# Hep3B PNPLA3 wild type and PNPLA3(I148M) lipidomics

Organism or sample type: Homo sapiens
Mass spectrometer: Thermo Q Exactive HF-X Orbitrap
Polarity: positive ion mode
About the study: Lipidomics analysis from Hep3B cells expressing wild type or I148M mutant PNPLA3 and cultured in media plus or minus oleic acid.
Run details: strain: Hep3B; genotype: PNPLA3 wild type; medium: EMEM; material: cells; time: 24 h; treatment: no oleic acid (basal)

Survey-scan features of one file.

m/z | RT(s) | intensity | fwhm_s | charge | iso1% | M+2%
938.8173 | 1175 | 9.2e5 | 4 | - | - | -
1369.9938 | 1175 | 8.5e5 | 9 | - | - | -
639.5817 | 1175 | 8.3e5 | 30 | - | - | -
714.6591 | 1175 | 5.5e5 | 21 | - | - | -
760.6738 | 1176 | 8.1e5 | 10 | - | - | -
420.3180 | 1176 | 5.1e5 | 20 | - | - | -
972.8005 | 1177 | 7.0e6 | 12 | 1 | 72 | -
1647.4450 | 1177 | 2.5e6 | 4 | 1 | 81 | -
969.8360 | 1177 | 1.3e6 | 15 | - | - | -
644.4937 | 1177 | 1.2e6 | 14 | - | - | -
1726.4902 | 1177 | 8.2e5 | 4 | - | - | -
842.6712 | 1178 | 3.9e6 | 18 | 1 | 53 | -
1673.4595 | 1178 | 2.8e6 | 4 | 1 | 146 | -
827.6547 | 1178 | 2.3e6 | 12 | - | - | -
1700.4756 | 1178 | 2.0e6 | 4 | 1 | 47 | -
496.4209 | 1178 | 1.4e6 | 57 | - | - | -
932.8628 | 1178 | 1.0e6 | 5 | - | - | -
934.7858 | 1178 | 4.2e6 | 7 | 1 | 50 | -
603.5338 | 1178 | 3.5e6 | 6 | - | - | -
614.4837 | 1178 | 2.0e6 | 348 | - | - | -
803.7114 | 1178 | 1.1e6 | 9 | - | - | -
205.4366 | 1178 | 8.1e5 | 7 | - | - | -
1602.3803 | 1179 | 5.9e6 | 7 | 1 | 101 | 73
1628.3965 | 1179 | 4.0e6 | 11 | 1 | 120 | 66
1618.3607 | 1179 | 1.8e6 | 5 | 1 | 135 | 72
584.4731 | 1179 | 1.2e6 | 430 | - | - | -
218.2112 | 1179 | 8.9e5 | 26 | - | - | -
520.5084 | 1180 | 4.2e6 | 5 | - | - | -
788.2147 | 1180 | 2.7e6 | 8 | - | - | -
801.3117 | 1180 | 2.4e6 | 8 | - | - | -
906.8478 | 1180 | 1.8e6 | 3 | - | - | -
719.6489 | 1180 | 1.5e6 | 116 | - | - | -
205.1807 | 1180 | 1.5e6 | 12 | - | - | -
821.1669 | 1180 | 1.4e6 | 9 | 2 | 141 | -
205.1861 | 1180 | 1.3e6 | 12 | - | - | -
802.3281 | 1180 | 1.3e6 | 5 | - | - | -
302.7917 | 1180 | 1.2e6 | 11 | - | - | -
826.7381 | 1180 | 1.2e6 | 6 | - | - | -
789.2062 | 1180 | 1.1e6 | 7 | - | - | -
1576.3641 | 1181 | 6.4e6 | 6 | 1 | 111 | 54
815.6522 | 1181 | 5.8e6 | 9 | 1 | 70 | 29
214.3595 | 1181 | 3.5e6 | 11 | - | - | -
804.7798 | 1181 | 1.8e6 | 5 | - | - | -
1592.3434 | 1181 | 1.8e6 | 6 | 1 | 116 | -
549.5125 | 1181 | 1.4e6 | 3 | - | - | -
600.4678 | 1181 | 1.3e6 | 27 | - | - | -
703.6547 | 1181 | 1.2e6 | 18 | - | - | -
205.4319 | 1181 | 9.0e5 | 11 | - | - | -
1550.3504 | 1182 | 5.2e6 | 4 | 1 | 114 | 50
214.3563 | 1182 | 3.1e6 | 15 | - | - | -
313.3210 | 1182 | 2.1e6 | 80 | - | - | -
789.6368 | 1183 | 2.8e6 | 7 | 1 | 60 | -
204.0978 | 1183 | 7.2e5 | 25 | - | - | -
601.5182 | 1184 | 4.3e6 | 6 | 1 | 40 | -
713.6550 | 1184 | 8.5e5 | 26 | - | - | -
928.7432 | 1185 | 1.2e6 | 4 | - | - | -
703.6257 | 1185 | 5.5e6 | 304 | - | - | -
1654.4139 | 1185 | 3.1e6 | 5 | 1 | 79 | 42
968.8829 | 1185 | 1.5e6 | 29 | - | - | -
211.6900 | 1185 | 8.8e5 | 8 | - | - | -
969.8339 | 1185 | 8.8e5 | 11 | - | - | -
902.7795 | 1186 | 6.9e6 | 12 | 1 | 60 | -
1675.4721 | 1186 | 6.7e6 | 6 | 1 | 95 | 62
573.4871 | 1186 | 6.5e6 | 8 | 1 | 44 | -
901.7249 | 1186 | 6.4e6 | 5 | 1 | 64 | -
1725.4895 | 1186 | 2.7e6 | 6 | 1 | 102 | 85
917.6988 | 1186 | 2.6e6 | 5 | 1 | 65 | -
824.7515 | 1186 | 2.5e6 | 4 | - | - | -
1673.4621 | 1186 | 2.3e6 | 6 | 1 | 139 | -
952.7966 | 1186 | 2.3e6 | 5 | 1 | 92 | -
1751.5021 | 1186 | 1.9e6 | 3 | - | - | -
839.5964 | 1186 | 1.7e6 | 5 | - | - | -
847.8514 | 1186 | 1.5e6 | 10 | - | - | -
1680.4274 | 1186 | 1.4e6 | 9 | 1 | 113 | -
854.0026 | 1186 | 1.3e6 | 8 | - | - | -
814.9011 | 1186 | 9.1e5 | 6 | - | - | -
855.0175 | 1186 | 8.2e5 | 4 | - | - | -
504.0408 | 1186 | 7.3e5 | 9 | - | - | -
1699.4761 | 1187 | 3.4e6 | 5 | 1 | 138 | 105
853.7164 | 1187 | 3.1e6 | 11 | 1 | 37 | -
1024.8318 | 1187 | 2.6e6 | 5 | 1 | 76 | 28
1705.4352 | 1187 | 1.0e6 | 4 | - | - | -
867.6835 | 1188 | 5.2e6 | 12 | 1 | 75 | 28
891.6831 | 1188 | 3.1e6 | 5 | 1 | 56 | -
1250.1351 | 1188 | 2.6e6 | 5 | 1 | 104 | 50
927.7850 | 1188 | 2.3e6 | 4 | - | - | -
1267.1619 | 1188 | 2.3e6 | 4 | 1 | 106 | 36
597.4869 | 1188 | 1.7e6 | 4 | - | - | -
231.0931 | 1188 | 7.6e5 | 5 | - | - | -
888.8006 | 1189 | 2.3e6 | 10 | - | - | -
369.3513 | 1189 | 7.4e5 | 9 | - | - | -
227.0701 | 1189 | 6.9e5 | 6 | - | - | -
739.7026 | 1189 | 6.9e5 | 7 | - | - | -
900.7397 | 1189 | 6.7e5 | 6 | - | - | -
939.8072 | 1189 | 6.5e5 | 6 | - | - | -
313.2733 | 1190 | 7.9e5 | 8 | - | - | -
271.1516 | 1190 | 5.7e5 | 5 | - | - | -
680.4799 | 1191 | 1.1e6 | 23 | - | - | -
512.3003 | 1191 | 7.8e5 | 5 | - | - | -
828.7052 | 1191 | 7.5e5 | 6 | - | - | -
703.5398 | 1191 | 5.5e5 | 5 | - | - | -
893.6989 | 1192 | 3.8e6 | 8 | 1 | 68 | 25
889.7263 | 1192 | 1.5e6 | 5 | 1 | 66 | -
874.7274 | 1192 | 1.3e6 | 24 | - | - | -
838.7478 | 1192 | 1.0e6 | 4 | - | - | -
915.7403 | 1192 | 9.9e5 | 8 | 1 | 80 | -
615.4871 | 1192 | 7.8e5 | 7 | - | - | -
1000.8980 | 1192 | 6.7e5 | 5 | - | - | -
1643.4182 | 1192 | 6.6e5 | 5 | - | - | -
929.7989 | 1193 | 3.1e6 | 8 | - | - | -
954.8084 | 1193 | 1.5e6 | 8 | 1 | 77 | -
730.6600 | 1193 | 1.3e6 | 12 | - | - | -
512.4156 | 1193 | 9.6e5 | 20 | - | - | -
747.6616 | 1193 | 7.6e5 | 11 | - | - | -
960.8012 | 1193 | 6.6e5 | 5 | - | - | -
468.3891 | 1193 | 6.4e5 | 7 | - | - | -
726.6935 | 1193 | 1.2e6 | 7 | - | - | -
717.6136 | 1193 | 1.1e6 | 3 | - | - | -
1729.5122 | 1193 | 9.1e5 | 5 | - | - | -
218.1888 | 1193 | 6.0e5 | 5 | - | - | -
239.1487 | 1193 | 5.9e5 | 6 | - | - | -
972.8012 | 1194 | 7.1e6 | 4 | 1 | 77 | -
953.7567 | 1194 | 2.6e6 | 4 | 1 | 63 | -
855.7429 | 1194 | 1.5e6 | 7 | 1 | 86 | -
914.8153 | 1194 | 1.5e6 | 11 | 1 | 73 | -
890.7786 | 1195 | 6.0e6 | 8 | 1 | 56 | 34
928.7951 | 1195 | 4.8e6 | 8 | - | - | -
589.5187 | 1195 | 4.1e6 | 5 | 1 | 52 | -
855.6840 | 1195 | 3.3e6 | 12 | 1 | 84 | 28
599.5030 | 1195 | 3.2e6 | 7 | 1 | 40 | -
687.6307 | 1195 | 2.7e6 | 248 | - | - | -
759.6727 | 1195 | 2.0e6 | 25 | - | - | -
1398.0255 | 1195 | 1.7e6 | 15 | 1 | 53 | -
1611.4437 | 1195 | 1.3e6 | 9 | 1 | 108 | -
930.8037 | 1195 | 1.1e6 | 11 | - | - | -
708.6096 | 1195 | 9.0e5 | 8 | - | - | -
686.6574 | 1195 | 8.9e5 | 18 | - | - | -
394.3523 | 1195 | 7.9e5 | 15 | - | - | -
537.5353 | 1195 | 7.4e5 | 17 | - | - | -
943.7153 | 1196 | 3.8e6 | 6 | 1 | 70 | -
665.5976 | 1196 | 3.8e6 | 60 | - | - | -
978.8114 | 1196 | 3.3e6 | 6 | 1 | 79 | -
1449.0508 | 1196 | 2.9e6 | 17 | 1 | 73 | -
815.7828 | 1196 | 2.7e6 | 4 | - | - | -
702.6504 | 1196 | 2.2e6 | 129 | - | - | -
1407.0144 | 1196 | 1.8e6 | 8 | - | - | -
384.3257 | 1196 | 1.3e6 | 12 | - | - | -
1765.5232 | 1196 | 1.2e6 | 6 | - | - | -
1476.0712 | 1196 | 1.1e6 | 17 | - | - | -
829.7266 | 1196 | 1.0e6 | 16 | 1 | 81 | -
1805.5407 | 1196 | 8.0e5 | 5 | - | - | -
1428.9943 | 1196 | 6.9e5 | 14 | - | - | -
208.6897 | 1196 | 6.0e5 | 6 | - | - | -
864.7642 | 1197 | 7.0e6 | 7 | 1 | 51 | -
1625.4597 | 1197 | 5.7e6 | 4 | 1 | 109 | 71
1599.4445 | 1197 | 5.0e6 | 5 | 1 | 106 | 64
1651.4749 | 1197 | 3.8e6 | 6 | 1 | 119 | 81
1663.4758 | 1197 | 3.8e6 | 7 | 1 | 119 | 77
214.3562 | 1197 | 3.2e6 | 4 | - | - | -
1739.5069 | 1197 | 2.7e6 | 7 | 1 | 129 | 89
649.5183 | 1197 | 1.7e6 | 5 | - | - | -
438.3786 | 1197 | 1.4e6 | 25 | - | - | -
702.5362 | 1197 | 1.3e6 | 26 | - | - | -
809.8297 | 1197 | 1.2e6 | 5 | - | - | -
282.2790 | 1197 | 9.9e5 | 130 | - | - | -
604.5379 | 1197 | 7.1e5 | 11 | - | - | -
681.5966 | 1197 | 6.3e5 | 18 | - | - | -
523.4718 | 1198 | 7.0e6 | 5 | 1 | 50 | -
1713.4904 | 1198 | 4.5e6 | 5 | 1 | 115 | 106
1637.4596 | 1198 | 3.6e6 | 6 | 1 | 91 | 61
1687.4754 | 1198 | 3.6e6 | 4 | 1 | 130 | 95
829.6678 | 1198 | 3.0e6 | 8 | 1 | 67 | -
699.6031 | 1198 | 2.9e6 | 143 | - | - | -
623.5030 | 1198 | 2.8e6 | 6 | 1 | 59 | -
1801.5238 | 1198 | 2.1e6 | 3 | - | - | -
1777.5165 | 1198 | 2.1e6 | 4 | 1 | 79 | 69
963.8167 | 1198 | 1.9e6 | 8 | 1 | 84 | -
1803.5318 | 1198 | 1.6e6 | 5 | - | - | -
1694.4447 | 1198 | 1.4e6 | 6 | 1 | 63 | -
1751.5079 | 1198 | 1.3e6 | 7 | 1 | 150 | -
1630.4163 | 1198 | 1.1e6 | 5 | 1 | 132 | -
1668.4300 | 1198 | 1.0e6 | 9 | 1 | 123 | -
1720.4564 | 1198 | 9.9e5 | 8 | - | - | -
202.1808 | 1198 | 9.5e5 | 8 | - | - | -
701.5826 | 1198 | 9.4e5 | 8 | - | - | -
408.3681 | 1198 | 6.4e5 | 22 | - | - | -
537.4877 | 1199 | 5.4e6 | 5 | 1 | 49 | -
952.7940 | 1199 | 5.1e6 | 4 | 1 | 61 | -
509.4563 | 1199 | 4.8e6 | 7 | 1 | 35 | -
1397.0205 | 1199 | 2.4e6 | 11 | - | - | -
1573.4276 | 1199 | 2.1e6 | 4 | 1 | 128 | -
482.4050 | 1199 | 1.7e6 | 345 | - | - | -
1725.4905 | 1199 | 1.7e6 | 4 | 1 | 102 | -
1451.0597 | 1199 | 1.5e6 | 16 | - | - | -
1657.4332 | 1199 | 9.8e5 | 5 | - | - | -
917.6988 | 1200 | 5.2e6 | 5 | 1 | 65 | -
787.6782 | 1200 | 4.5e6 | 5 | 1 | 56 | -
552.5063 | 1200 | 4.2e6 | 7 | - | - | -
1475.0641 | 1200 | 2.4e6 | 15 | - | - | -
658.5958 | 1200 | 1.7e6 | 72 | - | - | -
1406.0116 | 1200 | 1.7e6 | 10 | - | - | -
839.7521 | 1200 | 1.5e6 | 5 | - | - | -
217.1044 | 1200 | 1.1e6 | 24 | - | - | -
565.5662 | 1200 | 9.5e5 | 15 | - | - | -
512.3005 | 1200 | 6.7e5 | 7 | - | - | -
420.3319 | 1200 | 6.1e5 | 8 | - | - | -
936.8008 | 1200 | 6.3e6 | 8 | 1 | 73 | 47
962.8170 | 1200 | 1.3e6 | 15 | - | - | -
803.6529 | 1200 | 1.1e6 | 5 | - | - | -
495.4407 | 1200 | 9.9e5 | 7 | - | - | -
942.8114 | 1200 | 9.3e5 | 4 | 1 | 92 | -
747.6628 | 1200 | 9.2e5 | 7 | - | - | -
806.7960 | 1200 | 7.6e5 | 4 | - | - | -
271.1513 | 1200 | 6.7e5 | 7 | - | - | -
527.4343 | 1200 | 6.5e5 | 8 | - | - | -
891.7403 | 1201 | 2.4e6 | 5 | - | - | -
760.6720 | 1201 | 1.1e6 | 9 | - | - | -
842.6708 | 1201 | 9.8e5 | 4 | - | - | -
211.1327 | 1201 | 5.7e5 | 7 | - | - | -
239.1486 | 1201 | 5.1e5 | 8 | - | - | -
825.6939 | 1202 | 3.6e6 | 5 | 1 | 70 | -
916.7936 | 1202 | 3.2e6 | 6 | 1 | 57 | -
881.6995 | 1202 | 2.3e6 | 7 | 1 | 61 | -
587.5030 | 1202 | 1.7e6 | 5 | 1 | 40 | -
841.6689 | 1202 | 1.1e6 | 5 | - | - | -
227.0698 | 1202 | 7.7e5 | 5 | - | - | -
452.3940 | 1202 | 7.1e5 | 8 | - | - | -
1427.9944 | 1202 | 5.9e5 | 5 | - | - | -
955.7696 | 1203 | 3.1e6 | 5 | 1 | 82 | -
971.7447 | 1203 | 1.6e6 | 5 | 1 | 41 | -
663.6395 | 1203 | 8.6e5 | 22 | - | - | -
290.2685 | 1203 | 5.1e5 | 4 | - | - | -
1006.8476 | 1204 | 1.5e6 | 6 | 1 | 67 | -
419.3152 | 1204 | 1.2e6 | 165 | - | - | -
732.5500 | 1204 | 1.2e6 | 24 | - | - | -
664.4565 | 1204 | 1.1e6 | 9 | - | - | -
234.0970 | 1204 | 1.0e6 | 8 | - | - | -
739.7033 | 1204 | 8.7e5 | 6 | - | - | -
669.6236 | 1204 | 7.9e5 | 6 | - | - | -
1446.0252 | 1204 | 7.4e5 | 4 | - | - | -
1499.0657 | 1204 | 6.3e5 | 4 | - | - | -
218.2111 | 1204 | 5.4e5 | 9 | - | - | -
966.8461 | 1205 | 1.6e6 | 6 | - | - | -
653.5499 | 1205 | 1.3e6 | 4 | - | - | -
369.3511 | 1205 | 1.3e6 | 5 | - | - | -
1767.5374 | 1205 | 1.0e6 | 5 | 1 | 117 | -
907.7730 | 1205 | 9.7e5 | 6 | - | - | -
672.5257 | 1205 | 6.8e5 | 8 | - | - | -
739.5728 | 1205 | 5.3e5 | 4 | - | - | -
980.8263 | 1206 | 5.5e6 | 6 | 1 | 60 | 23
1832.5728 | 1206 | 2.2e6 | 4 | 1 | 56 | -
925.6964 | 1206 | 1.3e6 | 4 | - | - | -
843.6803 | 1206 | 1.1e6 | 4 | - | - | -
965.8274 | 1206 | 7.4e5 | 4 | - | - | -
256.2630 | 1206 | 5.4e5 | 5 | - | - | -
945.7300 | 1207 | 5.2e6 | 6 | 1 | 56 | 28
1806.5575 | 1207 | 3.5e6 | 5 | 1 | 78 | 40
940.8312 | 1207 | 3.0e6 | 4 | 1 | 68 | -
881.7547 | 1207 | 2.2e6 | 6 | 1 | 74 | -
801.6940 | 1207 | 1.1e6 | 4 | - | - | -
1831.5707 | 1207 | 1.1e6 | 4 | - | - | -
1779.5384 | 1208 | 4.4e6 | 4 | 1 | 125 | 108
625.5185 | 1208 | 3.5e6 | 5 | 1 | 40 | -
718.6460 | 1208 | 2.2e6 | 179 | - | - | -
725.6875 | 1208 | 1.6e6 | 26 | - | - | -
1027.8525 | 1208 | 1.5e6 | 4 | - | - | -
1717.5106 | 1208 | 1.4e6 | 16 | - | - | -
644.4941 | 1208 | 1.1e6 | 10 | - | - | -
224.6982 | 1208 | 8.1e5 | 4 | - | - | -
599.5025 | 1208 | 4.3e6 | 4 | - | - | -
1754.5262 | 1208 | 3.3e6 | 4 | - | - | -
895.7141 | 1208 | 2.5e6 | 3 | - | - | -
651.5341 | 1208 | 1.2e6 | 7 | - | - | -
1734.4795 | 1208 | 9.0e5 | 6 | - | - | -
930.8088 | 1209 | 3.8e6 | 4 | - | - | -
931.8130 | 1209 | 3.6e6 | 4 | - | - | -
1692.5048 | 1209 | 2.3e6 | 4 | - | - | -
903.7993 | 1209 | 1.4e6 | 4 | - | - | -
885.8222 | 1210 | 5.2e6 | 3 | 1 | 40 | -
890.8125 | 1210 | 4.5e6 | 5 | 1 | 55 | -
856.8104 | 1210 | 4.1e6 | 5 | 1 | 63 | -
870.7016 | 1210 | 2.4e6 | 4 | - | - | -
1665.4891 | 1211 | 3.3e6 | 4 | 1 | 148 | -
1678.4906 | 1211 | 3.1e6 | 4 | - | - | -
842.5769 | 1211 | 2.7e6 | 8 | - | - | -
841.5851 | 1212 | 4.7e6 | 7 | - | - | -
856.0458 | 1212 | 4.1e6 | 9 | - | - | -
857.0606 | 1212 | 3.1e6 | 13 | - | - | -
212.1883 | 1212 | 2.9e6 | 13 | - | - | -
212.4445 | 1212 | 2.1e6 | 4 | - | - | -
212.4394 | 1212 | 2.0e6 | 12 | - | - | -
1658.4456 | 1213 | 5.0e6 | 11 | 1 | 136 | -
212.1940 | 1213 | 2.4e6 | 13 | - | - | -
549.5121 | 1213 | 2.4e6 | 5 | - | - | -
1632.4237 | 1215 | 5.7e6 | 6 | 1 | 140 | 53
816.8881 | 1215 | 4.5e6 | 6 | - | - | -
214.3545 | 1215 | 4.4e6 | 10 | - | - | -
205.6902 | 1215 | 3.6e6 | 7 | - | - | -
205.6846 | 1215 | 3.3e6 | 7 | - | - | -
684.6117 | 1215 | 2.6e6 | 45 | - | - | -
205.9357 | 1215 | 2.3e6 | 6 | - | - | -
302.7886 | 1215 | 2.2e6 | 13 | - | - | -
205.9406 | 1215 | 2.0e6 | 5 | - | - | -
1606.4134 | 1216 | 5.2e6 | 5 | 1 | 132 | -
803.3552 | 1216 | 3.8e6 | 4 | - | - | -
302.7939 | 1216 | 1.5e6 | 21 | - | - | -
214.3591 | 1217 | 5.3e6 | 12 | - | - | -
843.6840 | 1217 | 4.5e6 | 10 | 1 | 75 | -
853.7698 | 1217 | 3.2e6 | 4 | - | - | -
817.6681 | 1217 | 2.8e6 | 4 | - | - | -
521.4554 | 1217 | 2.5e6 | 5 | - | - | -
614.4839 | 1217 | 1.7e6 | 5 | - | - | -
875.6889 | 1217 | 3.2e6 | 5 | - | - | -
1660.4493 | 1217 | 2.9e6 | 7 | - | - | -
867.2720 | 1217 | 2.6e6 | 10 | - | - | -
218.6923 | 1217 | 1.7e6 | 6 | - | - | -
1684.4580 | 1218 | 3.5e6 | 6 | 1 | 116 | -
214.3612 | 1218 | 2.4e6 | 5 | - | - | -
495.4407 | 1218 | 2.3e6 | 3 | - | - | -
1782.5512 | 1218 | 1.6e6 | 5 | - | - | -
218.6980 | 1218 | 1.6e6 | 7 | - | - | -
883.4105 | 1218 | 1.4e6 | 9 | - | - | -
964.8307 | 1219 | 4.7e6 | 7 | 1 | 85 | -
1729.5222 | 1219 | 1.9e6 | 5 | - | - | -
1755.5340 | 1219 | 1.6e6 | 5 | 1 | 129 | -
930.8094 | 1220 | 5.7e6 | 10 | 1 | 62 | -
849.8686 | 1220 | 4.4e6 | 5 | - | - | -
849.8491 | 1220 | 3.4e6 | 4 | - | - | -
1710.4773 | 1220 | 2.9e6 | 5 | 1 | 102 | -
963.9071 | 1220 | 2.2e6 | 7 | - | - | -
829.7154 | 1220 | 1.5e6 | 5 | - | - | -
869.6991 | 1221 | 7.0e6 | 6 | 1 | 54 | -
834.7551 | 1221 | 2.3e6 | 9 | - | - | -
668.6161 | 1221 | 2.3e6 | 25 | - | - | -
666.6002 | 1221 | 1.9e6 | 21 | - | - | -
700.6054 | 1221 | 1.9e6 | 10 | - | - | -
1667.5066 | 1222 | 5.1e6 | 9 | 1 | 97 | 67
1641.4909 | 1222 | 3.2e6 | 11 | 1 | 118 | 88
892.7914 | 1222 | 2.2e6 | 4 | - | - | -
1616.4820 | 1222 | 2.1e6 | 5 | - | - | -
1737.4968 | 1222 | 1.7e6 | 8 | 1 | 63 | -
1673.4662 | 1222 | 1.4e6 | 6 | - | - | -
627.5340 | 1223 | 3.0e6 | 5 | - | - | -
1783.5665 | 1223 | 2.4e6 | 6 | 1 | 103 | -
883.7731 | 1223 | 1.9e6 | 4 | - | - | -
1425.0500 | 1223 | 1.6e6 | 9 | - | - | -
956.8253 | 1224 | 4.2e6 | 4 | 1 | 76 | -
1757.5516 | 1224 | 4.0e6 | 9 | 1 | 123 | 84
921.7289 | 1224 | 3.2e6 | 5 | 1 | 70 | -
908.7556 | 1224 | 1.6e6 | 4 | - | - | -
892.9547 | 1224 | 1.2e6 | 4 | - | - | -
584.4727 | 1224 | 1.2e6 | 17 | - | - | -
707.6059 | 1224 | 1.1e6 | 6 | - | - | -
217.1044 | 1224 | 7.1e5 | 6 | - | - | -
895.7151 | 1225 | 4.0e6 | 11 | 1 | 71 | -
893.7568 | 1225 | 6.8e6 | 4 | 1 | 69 | -
1745.5527 | 1225 | 6.2e6 | 11 | 1 | 102 | 75
683.6079 | 1225 | 4.5e6 | 22 | - | - | -
944.8267 | 1225 | 2.7e6 | 5 | 1 | 83 | -
759.6722 | 1225 | 2.2e6 | 22 | 1 | 61 | -
1725.4953 | 1225 | 1.8e6 | 4 | - | - | -
808.7379 | 1225 | 1.3e6 | 4 | - | - | -
1699.4793 | 1225 | 1.3e6 | 5 | - | - | -
369.3512 | 1225 | 1.2e6 | 4 | - | - | -
1693.5221 | 1226 | 5.6e6 | 13 | 1 | 125 | 73
1028.8630 | 1226 | 3.7e6 | 5 | 1 | 55 | -
313.3209 | 1226 | 2.0e6 | 29 | - | - | -
617.5498 | 1226 | 1.5e6 | 3 | - | - | -
352.2450 | 1226 | 1.3e6 | 10 | - | - | -
883.7143 | 1227 | 5.0e6 | 5 | 1 | 81 | -
863.8866 | 1227 | 4.0e6 | 3 | - | - | -
863.6907 | 1227 | 3.8e6 | 3 | - | - | -
1712.4921 | 1227 | 3.4e6 | 5 | 1 | 85 | 88
870.2349 | 1227 | 3.2e6 | 5 | - | - | -
855.4299 | 1227 | 2.9e6 | 5 | - | - | -
856.4211 | 1227 | 2.1e6 | 5 | - | - | -
871.2526 | 1227 | 1.8e6 | 7 | - | - | -
215.6924 | 1227 | 1.4e6 | 4 | - | - | -
215.6983 | 1227 | 1.3e6 | 4 | - | - | -
1452.0714 | 1227 | 1.2e6 | 8 | - | - | -
863.2487 | 1227 | 1.1e6 | 3 | - | - | -
688.5201 | 1227 | 1.0e6 | 12 | - | - | -
591.5334 | 1228 | 6.0e6 | 6 | 1 | 37 | -
836.8430 | 1228 | 5.1e6 | 5 | 1 | 61 | -
215.9434 | 1228 | 1.2e6 | 4 | - | - | -
857.6993 | 1229 | 6.2e6 | 6 | 1 | 54 | 26
1686.4742 | 1229 | 4.3e6 | 4 | 1 | 134 | 105
570.4570 | 1229 | 1.8e6 | 22 | - | - | -
209.1941 | 1229 | 1.5e6 | 5 | - | - | -
713.6547 | 1229 | 9.8e5 | 11 | - | - | -
496.4206 | 1229 | 8.7e5 | 13 | - | - | -
1660.4568 | 1230 | 5.2e6 | 4 | 1 | 111 | -
829.7437 | 1230 | 3.6e6 | 5 | - | - | -
843.8857 | 1230 | 3.6e6 | 5 | - | - | -
830.7333 | 1230 | 2.1e6 | 5 | - | - | -
844.9037 | 1230 | 2.0e6 | 5 | - | - | -
209.1885 | 1230 | 1.5e6 | 6 | - | - | -
209.4447 | 1230 | 1.3e6 | 5 | - | - | -
209.4395 | 1230 | 1.1e6 | 4 | - | - | -
1603.4757 | 1231 | 5.9e6 | 4 | 1 | 104 | 64
